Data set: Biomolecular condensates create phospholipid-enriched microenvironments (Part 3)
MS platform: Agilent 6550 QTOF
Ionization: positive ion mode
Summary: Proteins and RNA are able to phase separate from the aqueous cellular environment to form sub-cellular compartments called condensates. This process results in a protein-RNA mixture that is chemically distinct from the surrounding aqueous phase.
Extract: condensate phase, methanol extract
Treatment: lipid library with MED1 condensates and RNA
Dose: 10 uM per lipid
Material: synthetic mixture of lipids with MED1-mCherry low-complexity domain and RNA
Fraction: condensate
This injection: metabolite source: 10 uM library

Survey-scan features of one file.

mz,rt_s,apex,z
745.419,537,2.2e4,-
1131.756,538,5.0e4,1
358.208,540,3.3e4,-
556.273,540,2.8e4,-
696.438,541,3.4e4,-
134.044,541,2.6e4,-
588.296,541,2.3e4,-
666.398,541,1.6e4,-
976.450,541,1.4e4,-
539.247,542,2.0e4,-
120.065,542,1.9e4,-
652.411,542,1.3e4,-
370.736,542,1.2e4,-
216.123,542,1.2e4,-
357.008,543,4.0e4,1
561.228,543,2.1e4,-
355.011,544,6.8e4,-
316.176,544,1.8e4,-
354.079,544,1.3e4,-
443.260,545,3.7e4,1
385.207,545,3.0e4,-
208.167,545,1.6e4,-
154.086,545,1.3e4,-
178.107,545,1.1e4,-
600.299,546,5.0e4,1
231.061,546,2.6e4,-
252.144,546,2.4e4,-
605.255,546,2.4e4,-
317.056,546,1.4e4,-
289.115,546,1.3e4,-
121.051,546,1.2e4,-
199.169,546,1.1e4,-
413.282,546,1.0e4,-
205.084,546,9.1e3,-
201.099,547,3.7e4,-
187.071,547,2.8e4,-
970.454,547,2.3e4,1
264.083,547,1.9e4,-
583.273,547,1.2e4,-
416.249,547,1.1e4,-
778.399,547,1.1e4,-
201.122,548,1.8e4,-
219.100,548,1.2e4,-
253.144,548,9.2e3,-
703.022,548,8.7e3,-
188.091,548,8.0e3,-
297.278,548,7.3e3,-
226.152,549,3.2e4,-
220.094,549,2.1e4,-
209.154,549,1.7e4,-
189.087,549,1.6e4,-
213.185,549,1.6e4,-
203.106,549,1.2e4,-
255.232,549,1.1e4,-
148.096,549,8.9e3,-
269.211,549,8.8e3,-
799.559,549,8.2e3,-
283.264,549,8.2e3,-
309.171,549,7.8e3,-
575.550,549,6.2e3,-
608.385,549,5.7e3,-
129.065,549,5.2e3,-
251.237,550,6.0e4,-
124.086,550,3.5e4,-
734.569,550,2.0e4,1
260.166,550,1.9e4,-
149.023,550,1.9e4,-
224.128,550,1.7e4,-
279.160,550,1.6e4,1
197.153,550,1.5e4,-
209.189,550,1.4e4,-
701.022,550,1.4e4,-
269.247,550,1.2e4,-
266.212,550,1.0e4,-
277.251,550,9.8e3,-
267.125,550,8.5e3,-
241.181,550,8.1e3,-
299.257,550,8.1e3,-
415.213,550,8.0e3,-
559.120,550,6.9e3,-
678.276,550,6.8e3,-
253.178,550,6.4e3,-
263.125,550,6.0e3,-
285.173,550,5.9e3,-
328.213,550,5.8e3,-
432.242,550,5.6e3,-
261.241,550,5.5e3,-
303.200,550,5.4e3,-
228.232,550,5.0e3,-
202.144,550,4.9e3,-
650.476,550,4.9e3,-
102.055,550,4.7e3,-
255.158,550,4.7e3,-
697.028,551,4.0e4,1
220.145,551,2.9e4,-
306.129,551,2.9e4,-
353.012,551,2.9e4,1
238.153,551,2.2e4,-
227.200,551,1.6e4,-
220.169,551,1.5e4,-
399.106,551,1.5e4,-
371.000,551,1.4e4,-
252.169,551,1.4e4,-
420.332,551,1.2e4,-
249.221,551,1.2e4,-
291.264,551,1.1e4,-
227.162,551,1.1e4,-
160.061,551,1.0e4,-
411.286,551,1.0e4,-
338.342,551,1.0e4,-
355.295,551,9.6e3,-
102.091,551,9.5e3,-
488.272,551,9.0e3,-
196.169,551,8.7e3,-
165.058,551,8.6e3,-
341.277,551,8.5e3,-
150.076,551,8.2e3,-
271.226,551,7.9e3,-
271.198,551,7.6e3,-
254.176,551,7.4e3,-
391.284,551,7.1e3,-
255.194,551,7.1e3,-
273.180,551,6.9e3,-
229.180,551,6.4e3,-
1047.035,551,6.3e3,-
425.290,551,6.1e3,-
191.105,551,6.1e3,-
397.342,551,5.4e3,-
721.007,551,5.4e3,-
167.107,551,5.4e3,-
207.066,551,5.3e3,-
275.125,551,5.2e3,-
372.247,551,4.4e3,-
616.329,552,6.2e4,1
223.205,552,4.8e4,1
237.221,552,3.2e4,1
209.118,552,3.1e4,-
118.049,552,2.9e4,-
295.202,552,2.4e4,-
559.520,552,2.0e4,1
235.093,552,1.8e4,-
283.201,552,1.5e4,-
131.081,552,1.3e4,-
251.126,552,1.2e4,-
292.190,552,1.2e4,-
573.536,552,1.0e4,-
307.299,552,1.0e4,-
313.245,552,9.4e3,-
327.262,552,9.1e3,-
504.302,552,8.6e3,-
329.242,552,8.6e3,-
638.439,552,8.3e3,-
89.070,552,8.1e3,-
385.307,552,8.1e3,-
264.195,552,7.7e3,-
297.241,552,7.6e3,-
224.165,552,7.6e3,-
641.108,552,7.3e3,-
335.147,552,7.2e3,-
168.102,552,7.1e3,-
339.227,552,6.5e3,-
327.289,552,6.2e3,-
257.210,552,6.2e3,-
72.044,552,6.2e3,-
372.995,552,6.1e3,-
371.075,552,6.0e3,-
212.172,552,5.9e3,-
438.503,552,5.6e3,-
354.285,552,5.6e3,-
169.088,552,5.4e3,-
344.225,552,4.9e3,-
683.232,552,4.7e3,-
181.050,552,4.4e3,-
315.080,553,6.9e4,1
132.065,553,6.3e4,-
335.233,553,3.3e4,1
277.181,553,3.2e4,-
219.138,553,3.1e4,-
60.043,553,3.0e4,-
473.265,553,3.0e4,1
138.091,553,2.6e4,-
461.358,553,1.6e4,-
159.076,553,1.5e4,-
255.123,553,1.5e4,-
122.081,553,1.5e4,-
222.120,553,1.4e4,-
241.216,553,1.4e4,-
174.077,553,1.3e4,-
316.211,553,1.3e4,-
835.588,553,1.3e4,2
773.587,553,1.3e4,1
269.140,553,1.2e4,-
309.206,553,1.1e4,-
674.462,553,1.1e4,1
195.032,553,1.0e4,-
323.185,553,1.0e4,-
236.165,553,9.8e3,-
283.223,553,9.4e3,-
371.316,553,9.2e3,-
354.231,553,9.2e3,-
